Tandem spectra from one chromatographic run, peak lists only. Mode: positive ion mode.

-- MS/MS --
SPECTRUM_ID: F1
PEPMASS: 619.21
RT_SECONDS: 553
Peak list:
(70.73,100)
(71.72,5)
(72.73,28)
(84.62,10)
(86.62,8)
(110.39,6)
(115.37,4)
(116.34,11)
(120.32,8)
(127.28,10)
(136.20,50)
(137.20,4)
(147.17,9)
(155.09,28)
(156.09,3)
(198.92,4)
(216.90,26)
(228.90,6)
(234.89,33)
(244.87,13)
(251.88,4)
(260.87,4)
(261.89,4)
(262.89,10)
(337.23,4)
(359.33,10)
(360.34,3)
(362.37,6)
(485.76,47)
(486.27,26)
(486.78,6)
(509.11,3)
(568.67,4)
(569.18,6)
(613.09,6)
(614.11,4)

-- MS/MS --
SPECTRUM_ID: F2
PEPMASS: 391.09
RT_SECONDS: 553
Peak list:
(55.84,21)
(56.84,7)
(57.83,6)
(65.74,4)
(70.73,98)
(72.73,100)
(73.72,8)
(86.62,33)
(93.51,4)
(95.50,4)
(98.48,5)
(102.44,4)
(110.39,35)
(116.34,7)
(133.21,4)
(143.20,17)
(152.11,8)
(166.01,5)
(171.04,9)
(183.02,5)
(198.92,7)
(199.93,4)
(204.89,3)
(207.86,5)
(208.88,4)
(216.90,5)
(224.85,10)
(225.86,6)
(226.86,7)
(227.86,5)
(228.87,5)
(228.91,4)
(246.86,4)
(266.85,5)
(338.15,4)
(344.22,6)

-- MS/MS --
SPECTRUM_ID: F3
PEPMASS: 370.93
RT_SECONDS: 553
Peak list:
(55.85,11)
(69.74,12)
(70.73,100)
(72.72,14)
(73.70,13)
(74.65,11)
(80.62,13)
(84.58,36)
(84.62,19)
(86.62,61)
(116.34,15)
(120.32,15)
(121.32,14)
(122.30,15)
(128.29,13)
(138.18,9)
(140.15,9)
(146.12,11)
(158.11,12)
(163.02,8)
(164.01,8)
(167.02,10)
(167.04,12)
(167.95,8)
(183.02,27)
(187.97,8)
(207.39,11)
(225.80,8)
(225.90,13)
(226.85,15)
(229.83,10)
(244.87,9)
(245.87,9)
(251.85,11)
(349.29,8)
(351.23,8)

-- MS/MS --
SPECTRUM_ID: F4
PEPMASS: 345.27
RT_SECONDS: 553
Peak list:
(70.73,100)
(71.72,5)
(83.61,6)
(86.62,17)
(87.61,1)
(93.51,3)
(95.50,2)
(110.39,81)
(111.39,5)
(116.34,3)
(138.18,4)
(160.58,2)
(166.01,1)
(178.03,11)
(179.02,1)
(183.02,4)
(205.92,2)
(210.93,1)
(222.92,33)
(223.92,4)
(228.91,6)
(233.87,1)
(250.89,17)
(251.90,2)

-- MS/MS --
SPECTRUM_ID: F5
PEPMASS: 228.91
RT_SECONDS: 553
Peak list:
(46.56,2)
(60.45,2)
(60.77,2)
(67.07,2)
(70.73,100)
(72.07,2)
(77.60,7)
(79.12,2)
(79.76,2)
(84.58,9)
(85.46,11)
(89.52,7)
(100.77,2)
(103.52,2)
(112.29,2)
(127.24,2)
(145.99,10)
(146.75,2)
(153.12,6)
(156.58,2)
(183.02,9)
(185.95,2)
(200.00,2)
(205.90,6)

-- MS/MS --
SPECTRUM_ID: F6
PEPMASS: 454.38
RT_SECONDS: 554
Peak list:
(69.74,11)
(70.73,72)
(71.74,13)
(72.72,4)
(72.73,3)
(81.64,2)
(84.62,4)
(86.62,14)
(88.55,2)
(95.53,3)
(98.51,29)
(99.46,4)
(112.42,13)
(116.34,5)
(154.17,83)
(155.09,2)
(155.17,9)
(169.07,10)
(182.98,3)
(183.06,4)
(194.98,13)
(195.97,3)
(196.95,2)
(210.96,59)
(211.96,10)
(214.91,100)
(215.91,14)
(222.90,18)
(226.86,2)
(228.91,4)
(238.92,63)
(239.92,4)
(271.92,4)
(340.24,45)
(341.25,11)
(454.38,10)

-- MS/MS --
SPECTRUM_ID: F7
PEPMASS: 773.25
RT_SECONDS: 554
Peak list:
(70.73,73)
(71.72,8)
(72.73,16)
(84.58,5)
(86.62,69)
(87.61,4)
(98.48,3)
(110.39,3)
(115.37,5)
(129.28,4)
(130.22,8)
(147.13,19)
(155.10,3)
(169.07,17)
(183.02,3)
(185.03,11)
(196.95,9)
(212.94,16)
(213.94,3)
(226.86,3)
(229.87,3)
(243.87,100)
(244.87,11)
(310.08,7)
(311.09,4)
(326.18,5)
(338.21,3)
(409.85,5)
(424.01,6)
(441.16,31)
(442.18,8)
(496.01,4)
(524.45,18)
(525.47,4)
(555.97,8)
(773.24,8)

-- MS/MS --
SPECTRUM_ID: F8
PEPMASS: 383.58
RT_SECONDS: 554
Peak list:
(55.84,4)
(56.84,1)
(70.73,100)
(71.72,7)
(72.73,22)
(73.72,2)
(84.58,4)
(84.62,3)
(86.62,42)
(87.61,1)
(91.53,1)
(101.46,1)
(104.36,1)
(116.34,4)
(120.32,2)
(130.22,5)
(147.13,13)
(169.07,8)
(170.07,1)
(183.02,8)
(185.03,13)
(186.03,1)
(196.95,5)
(210.93,6)
(211.93,1)
(212.94,9)
(213.94,2)
(214.91,2)
(219.83,1)
(226.86,4)
(227.89,1)
(228.91,1)
(243.87,14)
(244.87,2)
(338.21,1)

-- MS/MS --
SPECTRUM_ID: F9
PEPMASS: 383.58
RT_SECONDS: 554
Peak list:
(55.84,3)
(70.73,100)
(71.72,6)
(72.73,25)
(73.72,1)
(84.58,7)
(86.62,61)
(87.61,2)
(98.48,2)
(101.46,3)
(110.39,3)
(115.37,2)
(116.34,3)
(118.34,2)
(120.32,2)
(130.22,10)
(147.13,21)
(148.13,2)
(169.07,10)
(170.07,1)
(183.02,9)
(185.03,18)
(186.03,2)
(196.95,7)
(197.95,2)
(210.93,11)
(211.93,1)
(212.94,14)
(213.94,3)
(217.90,1)
(222.90,1)
(226.86,6)
(243.87,14)
(244.87,2)
(308.10,2)
(310.08,2)

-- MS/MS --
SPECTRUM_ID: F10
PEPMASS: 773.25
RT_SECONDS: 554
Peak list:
(70.73,74)
(71.72,4)
(72.73,16)
(84.58,3)
(86.62,55)
(87.61,2)
(115.37,3)
(116.34,3)
(120.32,2)
(126.25,3)
(130.22,8)
(147.13,12)
(169.07,12)
(183.02,4)
(185.03,16)
(196.95,4)
(210.93,4)
(212.94,10)
(226.86,3)
(228.91,2)
(243.87,100)
(244.87,5)
(310.08,4)
(326.19,7)
(338.21,3)
(380.59,2)
(409.86,3)
(424.01,6)
(425.03,2)
(441.16,24)
(442.18,6)
(496.01,4)
(524.45,5)
(525.48,3)
(555.97,4)
(773.24,5)

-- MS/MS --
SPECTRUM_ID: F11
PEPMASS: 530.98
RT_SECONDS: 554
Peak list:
(55.84,6)
(60.79,30)
(70.73,92)
(72.73,77)
(82.62,6)
(84.58,25)
(86.62,100)
(87.61,12)
(102.44,32)
(116.34,11)
(120.32,15)
(126.25,11)
(127.28,64)
(128.27,6)
(132.26,49)
(141.20,24)
(155.09,63)
(155.12,8)
(156.09,9)
(169.03,21)
(173.04,7)
(180.94,6)
(182.98,8)
(185.98,91)
(186.98,9)
(188.93,6)
(200.93,6)
(213.90,21)
(216.85,7)
(218.90,32)
(219.90,6)
(228.91,24)
(248.86,6)
(283.91,27)
(337.22,6)
(397.67,8)

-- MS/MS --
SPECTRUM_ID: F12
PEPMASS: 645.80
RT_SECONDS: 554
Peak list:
(70.73,100)
(71.72,5)
(72.73,21)
(84.58,8)
(86.62,12)
(98.48,4)
(101.46,6)
(116.34,5)
(119.30,6)
(120.32,15)
(121.32,4)
(156.08,4)
(167.06,4)
(173.01,4)
(175.98,7)
(183.02,13)
(185.98,5)
(198.92,4)
(198.96,5)
(212.87,5)
(216.91,4)
(220.87,4)
(226.86,10)
(228.90,7)
(229.87,5)
(239.91,4)
(243.87,7)
(262.89,4)
(317.06,4)
(494.90,11)
(494.92,5)
(544.23,56)
(544.74,25)
(545.25,11)
(545.72,5)
(545.75,4)

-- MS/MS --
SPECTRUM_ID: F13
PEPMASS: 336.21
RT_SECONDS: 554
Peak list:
(70.73,100)
(72.72,18)
(74.63,13)
(77.64,14)
(82.52,12)
(83.61,9)
(84.62,12)
(86.62,30)
(102.44,21)
(109.39,9)
(110.39,31)
(112.39,12)
(120.30,10)
(120.33,15)
(121.27,9)
(132.23,10)
(144.18,12)
(155.07,9)
(159.10,7)
(170.98,8)
(171.94,8)
(174.04,11)
(178.03,11)
(181.83,9)
(184.02,11)
(186.97,12)
(188.93,8)
(190.96,9)
(198.93,9)
(203.89,9)
(210.93,7)
(219.87,10)
(227.85,9)
(252.85,10)
(263.86,14)
(298.92,7)

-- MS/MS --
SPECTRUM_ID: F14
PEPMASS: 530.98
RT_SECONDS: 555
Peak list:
(60.79,18)
(70.73,77)
(72.73,25)
(84.58,12)
(86.62,69)
(87.57,9)
(102.44,13)
(116.34,4)
(118.34,5)
(120.32,7)
(127.28,32)
(132.26,32)
(141.20,11)
(155.09,30)
(169.03,8)
(173.04,14)
(185.98,100)
(186.98,8)
(198.89,4)
(200.93,8)
(213.89,34)
(214.90,4)
(216.85,6)
(218.90,51)
(219.90,5)
(228.87,4)
(228.91,55)
(229.91,6)
(244.85,4)
(255.87,4)
(283.91,18)
(301.99,5)
(369.43,5)
(397.66,8)
(469.55,4)
(497.95,8)

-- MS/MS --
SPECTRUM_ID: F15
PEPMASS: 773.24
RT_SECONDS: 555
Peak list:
(55.84,2)
(70.73,73)
(71.72,4)
(72.73,13)
(86.62,62)
(87.61,3)
(110.39,4)
(130.22,14)
(147.13,16)
(169.07,10)
(183.02,5)
(185.03,15)
(196.95,7)
(197.94,2)
(210.93,4)
(212.94,14)
(225.88,2)
(226.86,3)
(229.86,3)
(243.87,100)
(244.87,10)
(282.00,3)
(310.08,10)
(326.19,5)
(338.21,4)
(380.59,2)
(410.86,3)
(424.02,6)
(441.16,25)
(442.18,7)
(496.01,6)
(524.45,9)
(525.48,3)
(555.97,5)
(668.85,2)
(773.24,7)

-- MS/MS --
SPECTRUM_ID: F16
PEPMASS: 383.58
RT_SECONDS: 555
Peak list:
(55.84,3)
(57.83,2)
(70.73,100)
(71.72,5)
(72.73,17)
(73.72,2)
(84.58,8)
(86.62,50)
(87.61,2)
(103.43,1)
(110.39,2)
(115.37,1)
(116.34,1)
(129.28,2)
(130.22,8)
(147.13,16)
(148.13,1)
(157.16,1)
(169.07,12)
(181.02,1)
(183.02,7)
(185.03,14)
(189.97,1)
(194.97,1)
(196.95,3)
(202.41,1)
(210.93,8)
(212.94,10)
(213.94,3)
(222.91,1)
(226.86,3)
(238.95,1)
(243.83,2)
(243.87,12)
(244.88,1)
(282.00,1)

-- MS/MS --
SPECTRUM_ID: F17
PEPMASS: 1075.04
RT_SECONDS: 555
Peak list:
(70.73,56)
(72.73,23)
(84.58,6)
(86.62,28)
(87.57,4)
(102.44,12)
(124.29,4)
(127.28,39)
(141.19,13)
(155.09,100)
(156.09,5)
(169.03,12)
(172.03,3)
(179.99,4)
(185.03,4)
(185.98,17)
(186.93,8)
(196.95,6)
(200.93,5)
(208.88,4)
(228.87,3)
(242.88,4)
(255.87,17)
(283.91,32)
(284.92,8)
(369.42,4)
(397.66,6)
(614.09,3)
(629.42,7)
(715.56,7)
(718.61,3)
(848.49,8)
(853.67,33)
(854.71,12)
(938.62,6)
(1075.04,20)

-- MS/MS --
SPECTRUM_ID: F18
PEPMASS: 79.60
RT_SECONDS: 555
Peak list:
(47.85,19)
(49.81,14)
(61.75,6)
(62.75,6)
(63.71,12)
(64.71,100)
(65.24,1)
(65.71,4)
(75.11,5)
(79.60,45)

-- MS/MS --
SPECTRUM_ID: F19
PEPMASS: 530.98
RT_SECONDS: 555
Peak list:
(60.79,5)
(70.73,42)
(71.72,2)
(72.73,10)
(73.72,1)
(84.58,2)
(86.62,14)
(87.57,2)
(102.44,4)
(116.34,1)
(120.32,7)
(127.28,22)
(128.27,1)
(132.26,15)
(141.20,4)
(155.09,32)
(156.09,2)
(169.03,3)
(173.04,2)
(183.02,2)
(185.98,32)
(186.98,2)
(198.89,1)
(200.93,2)
(213.89,11)
(218.90,13)
(228.91,100)
(229.91,6)
(273.92,2)
(283.91,5)
(301.99,6)
(330.13,1)
(376.49,3)
(397.66,3)
(399.68,1)
(497.95,2)

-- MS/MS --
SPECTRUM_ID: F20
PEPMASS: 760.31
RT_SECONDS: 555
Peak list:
(70.73,69)
(74.69,6)
(86.62,11)
(101.46,10)
(115.37,7)
(126.25,8)
(126.29,7)
(147.13,6)
(169.07,10)
(173.04,10)
(183.02,10)
(194.94,8)
(197.94,8)
(210.92,16)
(214.91,100)
(215.91,14)
(225.87,29)
(228.91,6)
(229.87,7)
(243.87,6)
(308.06,8)
(316.08,7)
(340.18,26)
(454.32,15)
(455.33,6)
(547.78,7)
(629.47,8)
(639.68,12)
(640.69,8)
(642.75,10)
(648.38,8)
(648.90,8)
(658.11,44)
(659.14,19)
(660.17,6)
(751.05,6)

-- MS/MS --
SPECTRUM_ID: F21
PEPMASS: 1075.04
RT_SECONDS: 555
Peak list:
(70.73,51)
(71.72,5)
(72.73,9)
(84.58,4)
(86.62,21)
(102.44,12)
(127.28,28)
(141.19,7)
(155.09,100)
(156.09,9)
(169.03,6)
(183.02,3)
(185.98,15)
(186.93,7)
(186.98,4)
(196.95,7)
(198.92,4)
(208.88,3)
(214.91,4)
(253.89,4)
(255.87,11)
(283.91,44)
(284.91,7)
(369.43,4)
(397.66,8)
(497.95,6)
(614.09,7)
(615.12,4)
(629.42,6)
(715.56,9)
(848.49,8)
(853.67,35)
(854.71,18)
(855.75,6)
(938.61,6)
(1075.04,33)

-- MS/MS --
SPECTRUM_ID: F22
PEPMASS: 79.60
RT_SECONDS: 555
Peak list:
(47.85,14)
(49.81,11)
(61.75,4)
(62.75,7)
(63.71,4)
(64.71,100)
(77.64,4)
(79.57,3)
(79.60,27)

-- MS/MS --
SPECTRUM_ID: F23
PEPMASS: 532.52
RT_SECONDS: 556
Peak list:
(60.79,1)
(70.73,35)
(71.72,1)
(72.73,2)
(86.62,2)
(120.32,8)
(127.28,18)
(128.27,1)
(132.26,3)
(155.09,37)
(156.09,3)
(183.02,1)
(185.98,6)
(213.89,2)
(216.90,2)
(218.90,2)
(228.91,100)
(229.91,16)
(244.87,1)
(273.92,3)
(283.91,1)
(283.92,2)
(301.99,5)
(303.00,1)
(376.49,2)
(532.52,1)

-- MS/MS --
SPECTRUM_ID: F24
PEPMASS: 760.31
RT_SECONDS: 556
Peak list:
(70.73,79)
(74.69,8)
(84.58,10)
(86.62,17)
(101.46,5)
(115.37,6)
(147.13,5)
(167.02,5)
(167.06,7)
(173.04,14)
(183.02,17)
(197.94,19)
(200.93,5)
(210.93,6)
(214.91,100)
(215.91,10)
(225.87,34)
(226.87,5)
(228.91,5)
(242.85,8)
(312.04,6)
(316.08,7)
(340.18,28)
(341.19,5)
(408.79,5)
(454.32,10)
(547.78,5)
(548.29,6)
(548.80,5)
(639.68,13)
(640.69,8)
(642.75,7)
(648.38,6)
(648.90,5)
(658.11,44)
(659.14,16)

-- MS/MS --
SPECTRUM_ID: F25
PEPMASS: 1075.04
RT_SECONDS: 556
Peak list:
(70.73,58)
(72.73,15)
(86.62,17)
(102.44,10)
(127.28,34)
(141.20,11)
(155.09,100)
(156.09,7)
(159.06,3)
(169.03,5)
(185.98,12)
(186.93,7)
(196.95,8)
(213.90,3)
(214.91,6)
(228.91,8)
(242.88,4)
(255.87,14)
(263.89,3)
(283.91,35)
(397.66,7)
(497.95,4)
(498.92,3)
(532.52,7)
(614.09,9)
(615.12,5)
(629.42,4)
(715.56,10)
(848.49,5)
(849.52,4)
(853.67,35)
(854.71,17)
(855.74,4)
(938.61,3)
(1056.25,3)
(1075.04,21)

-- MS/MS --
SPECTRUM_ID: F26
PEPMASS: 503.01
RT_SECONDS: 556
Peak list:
(70.73,100)
(71.72,1)
(72.73,3)
(74.69,3)
(84.58,2)
(86.62,15)
(87.61,2)
(116.31,1)
(116.34,2)
(119.30,4)
(120.32,7)
(127.27,6)
(133.21,2)
(136.20,14)
(137.19,3)
(148.11,1)
(148.12,2)
(155.09,9)
(173.04,8)
(183.02,4)
(203.94,1)
(211.88,1)
(212.87,6)
(214.91,4)
(225.87,2)
(229.86,37)
(230.87,3)
(232.88,2)
(232.89,1)
(239.91,1)
(244.87,3)
(251.88,4)
(260.87,2)
(267.92,1)
(337.22,3)
(365.40,3)

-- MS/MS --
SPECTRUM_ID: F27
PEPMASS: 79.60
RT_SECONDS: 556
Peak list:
(47.85,5)
(49.81,6)
(59.74,3)
(61.23,5)
(61.75,20)
(62.75,5)
(63.71,12)
(64.71,100)
(65.71,4)
(79.60,53)

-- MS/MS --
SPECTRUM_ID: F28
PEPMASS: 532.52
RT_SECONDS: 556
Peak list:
(70.73,47)
(71.72,2)
(72.73,1)
(86.62,2)
(120.32,10)
(127.28,22)
(128.27,1)
(132.26,2)
(155.09,46)
(156.09,3)
(185.98,2)
(216.90,2)
(218.90,1)
(228.91,100)
(229.91,20)
(230.91,1)
(244.87,2)
(273.92,4)
(283.93,3)
(301.99,9)
(303.00,2)
(376.49,3)
(399.68,1)
(532.52,3)

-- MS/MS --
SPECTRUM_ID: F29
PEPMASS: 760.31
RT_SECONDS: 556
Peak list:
(70.73,55)
(86.62,21)
(98.48,5)
(101.46,7)
(167.06,5)
(173.04,9)
(183.02,11)
(194.94,5)
(197.94,10)
(210.93,7)
(214.91,100)
(215.91,17)
(225.87,33)
(228.91,5)
(229.86,7)
(242.85,5)
(316.08,10)
(340.18,27)
(341.19,6)
(391.63,6)
(425.99,7)
(454.32,14)
(532.52,5)
(547.78,6)
(548.30,4)
(548.80,5)
(639.68,11)
(642.75,7)
(648.38,6)
(648.89,5)
(650.43,5)
(650.94,5)
(658.11,56)
(659.14,22)
(660.16,4)
(751.56,4)

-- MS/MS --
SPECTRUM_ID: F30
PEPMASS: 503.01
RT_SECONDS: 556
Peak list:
(60.79,1)
(70.73,100)
(71.72,2)
(72.73,2)
(74.69,2)
(84.58,1)
(86.62,10)
(98.48,3)
(115.37,3)
(116.34,1)
(119.30,1)
(120.32,7)
(127.28,2)
(133.21,4)
(136.20,11)
(155.09,6)
(173.04,6)
(183.02,3)
(197.94,2)
(198.94,1)
(211.88,1)
(212.87,6)
(214.91,4)
(216.90,2)
(229.86,36)
(230.87,5)
(232.88,2)
(244.87,2)
(251.88,2)
(260.87,3)
(337.22,5)
(338.23,1)
(340.18,1)
(365.40,2)
(399.68,2)
(477.64,1)

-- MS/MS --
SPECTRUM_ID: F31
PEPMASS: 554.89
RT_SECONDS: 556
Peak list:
(70.73,17)
(72.73,3)
(84.58,1)
(84.62,1)
(86.62,1)
(98.48,2)
(115.37,1)
(116.34,2)
(120.31,1)
(127.28,1)
(132.26,1)
(141.16,1)
(149.11,3)
(150.11,1)
(172.00,1)
(173.04,2)
(183.98,1)
(183.99,1)
(194.90,2)
(199.95,1)
(202.88,1)
(210.93,1)
(234.86,1)
(272.92,1)
(295.95,1)
(326.15,1)
(342.17,2)
(389.59,1)
(421.95,1)
(434.19,1)
(439.10,1)
(440.09,14)
(441.11,4)
(524.37,1)
(531.49,1)
(554.89,100)

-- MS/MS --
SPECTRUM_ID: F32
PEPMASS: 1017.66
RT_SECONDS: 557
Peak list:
(70.73,100)
(71.72,5)
(84.58,2)
(86.62,4)
(98.48,3)
(119.30,2)
(120.32,17)
(121.32,3)
(126.25,2)
(127.28,15)
(133.21,2)
(136.20,37)
(137.20,2)
(155.09,42)
(156.09,4)
(183.02,12)
(198.94,2)
(203.94,2)
(212.86,2)
(216.90,6)
(217.90,2)
(223.90,2)
(228.91,3)
(229.86,6)
(232.88,4)
(239.91,3)
(244.87,2)
(256.87,2)
(365.40,3)
(532.52,3)
(597.76,11)
(598.78,4)
(748.44,2)
(780.37,5)
(781.40,3)
(1017.65,41)

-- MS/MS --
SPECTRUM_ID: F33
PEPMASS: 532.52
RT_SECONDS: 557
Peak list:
(70.73,47)
(71.72,2)
(86.62,1)
(120.32,14)
(121.32,1)
(127.28,29)
(128.27,2)
(132.26,1)
(155.09,50)
(156.09,5)
(183.02,2)
(185.98,2)
(216.90,2)
(228.91,100)
(229.35,1)
(229.91,24)
(230.91,2)
(244.87,3)
(273.92,7)
(283.93,5)
(301.99,14)
(303.00,2)
(371.44,1)
(376.49,4)
(399.68,2)
(532.52,2)

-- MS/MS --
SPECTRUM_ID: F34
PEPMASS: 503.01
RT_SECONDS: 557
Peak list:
(70.73,100)
(71.72,6)
(86.62,9)
(101.46,2)
(116.34,2)
(119.30,3)
(120.32,8)
(127.28,4)
(133.21,4)
(136.20,14)
(137.20,1)
(155.09,6)
(173.04,6)
(183.02,4)
(212.86,5)
(214.91,2)
(216.90,2)
(229.86,42)
(230.87,4)
(232.87,2)
(239.91,2)
(244.87,2)
(251.88,2)
(260.87,3)
(301.02,2)
(337.22,4)
(340.18,2)
(365.40,3)
(366.41,1)
(408.75,2)

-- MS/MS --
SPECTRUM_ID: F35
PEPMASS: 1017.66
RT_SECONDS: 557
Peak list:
(70.73,100)
(71.72,5)
(86.62,3)
(98.48,5)
(101.46,2)
(120.32,12)
(127.28,15)
(133.21,3)
(136.20,32)
(137.19,3)
(155.09,34)
(156.09,5)
(183.02,17)
(184.02,3)
(187.99,2)
(198.94,2)
(203.94,3)
(216.90,10)
(228.90,3)
(229.86,6)
(232.88,4)
(239.91,2)
(244.87,2)
(251.88,2)
(301.99,2)
(337.22,4)
(365.40,5)
(532.52,2)
(597.76,17)
(598.78,4)
(748.44,3)
(751.55,2)
(780.37,8)
(781.40,3)
(999.94,2)
(1017.66,50)

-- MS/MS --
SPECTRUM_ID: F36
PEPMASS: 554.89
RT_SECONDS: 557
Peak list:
(70.73,16)
(71.72,1)
(86.62,3)
(92.52,1)
(101.46,1)
(116.34,2)
(120.32,2)
(127.28,1)
(136.20,2)
(147.16,1)
(149.11,4)
(150.11,1)
(160.02,1)
(175.98,2)
(181.01,1)
(187.92,1)
(194.90,2)
(200.93,1)
(201.89,1)
(202.88,1)
(228.91,2)
(238.82,1)
(243.87,1)
(245.86,1)
(295.96,2)
(296.96,1)
(305.99,1)
(326.15,2)
(342.17,1)
(399.66,1)
(421.23,1)
(440.09,18)
(440.12,1)
(441.11,4)
(442.13,1)
(554.89,100)

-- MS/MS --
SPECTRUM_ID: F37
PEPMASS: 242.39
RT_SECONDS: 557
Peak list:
(51.84,21)
(68.73,7)
(70.73,26)
(75.64,15)
(77.64,48)
(84.58,8)
(89.54,14)
(91.53,12)
(101.44,6)
(103.43,16)
(105.41,11)
(105.43,8)
(116.32,15)
(118.32,7)
(128.23,15)
(130.23,11)
(145.14,30)
(153.07,6)
(153.16,6)
(155.04,3)
(156.06,6)
(157.06,6)
(157.07,5)
(170.00,62)
(171.00,5)
(172.01,100)
(173.01,14)
(181.95,6)
(182.94,4)
(197.88,96)
(198.88,9)
(199.92,3)
(200.89,4)
(215.85,7)
(216.85,3)
(224.83,5)

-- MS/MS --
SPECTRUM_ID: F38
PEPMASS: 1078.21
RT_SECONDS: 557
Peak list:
(70.73,53)
(71.72,2)
(72.72,2)
(86.62,3)
(120.32,7)
(121.32,1)
(127.28,47)
(128.27,2)
(132.26,1)
(141.19,1)
(155.09,34)
(156.09,2)
(183.02,2)
(185.98,1)
(216.90,1)
(228.91,100)
(229.91,11)
(230.91,1)
(244.87,2)
(255.87,1)
(255.89,2)
(283.91,4)
(301.99,6)
(302.99,2)
(376.49,4)
(377.50,1)
(399.67,2)
(532.52,67)
(533.54,16)
(534.56,4)
(849.52,1)
(853.67,3)
(854.71,2)
(855.75,1)
(1075.05,1)
(1076.09,3)

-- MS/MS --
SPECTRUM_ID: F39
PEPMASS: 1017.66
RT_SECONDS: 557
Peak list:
(70.73,100)
(71.72,4)
(86.62,5)
(98.48,5)
(120.32,16)
(126.25,3)
(127.28,23)
(132.23,2)
(136.20,34)
(137.20,4)
(155.09,40)
(156.08,3)
(183.02,13)
(212.87,2)
(216.90,8)
(228.91,7)
(229.86,9)
(232.88,3)
(239.91,3)
(244.87,3)
(251.88,2)
(260.87,3)
(301.99,2)
(337.22,3)
(365.40,3)
(532.52,6)
(597.76,14)
(598.78,4)
(748.45,3)
(749.48,2)
(751.55,2)
(780.37,6)
(781.40,3)
(999.94,2)
(1000.98,2)
(1017.66,62)

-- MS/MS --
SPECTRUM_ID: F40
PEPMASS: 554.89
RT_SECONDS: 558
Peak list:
(70.73,15)
(71.72,1)
(72.72,2)
(84.58,1)
(86.62,4)
(92.52,2)
(116.35,2)
(120.32,2)
(127.28,3)
(138.17,1)
(147.10,1)
(149.11,6)
(150.11,1)
(154.17,1)
(155.09,1)
(155.12,1)
(185.98,1)
(189.92,1)
(193.91,1)
(194.90,4)
(228.91,1)
(244.88,1)
(245.86,1)
(295.96,3)
(296.96,2)
(324.06,1)
(326.15,1)
(327.16,1)
(342.17,2)
(439.10,1)
(440.06,1)
(440.09,17)
(441.11,3)
(442.12,1)
(507.08,1)
(554.89,100)

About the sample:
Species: Pseudomonas aeruginosa
Mass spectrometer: timsTOF Pro
Preparation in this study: Cell pellets extracted in methanol with internal standards, dried, resuspended in 50% acetonitrile with 0.1% formic acid; reversed-phase C18 UHPLC on a Bruker timsTOF Pro, ESI positive.
Sample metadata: material: bacterial cell pellet; time: grown to OD600 about 2; medium: LB medium; method: reversed-phase C18 LC-MS, ESI positive, timsTOF Pro; extract: methanol; strain: isolate MHH16050
Project: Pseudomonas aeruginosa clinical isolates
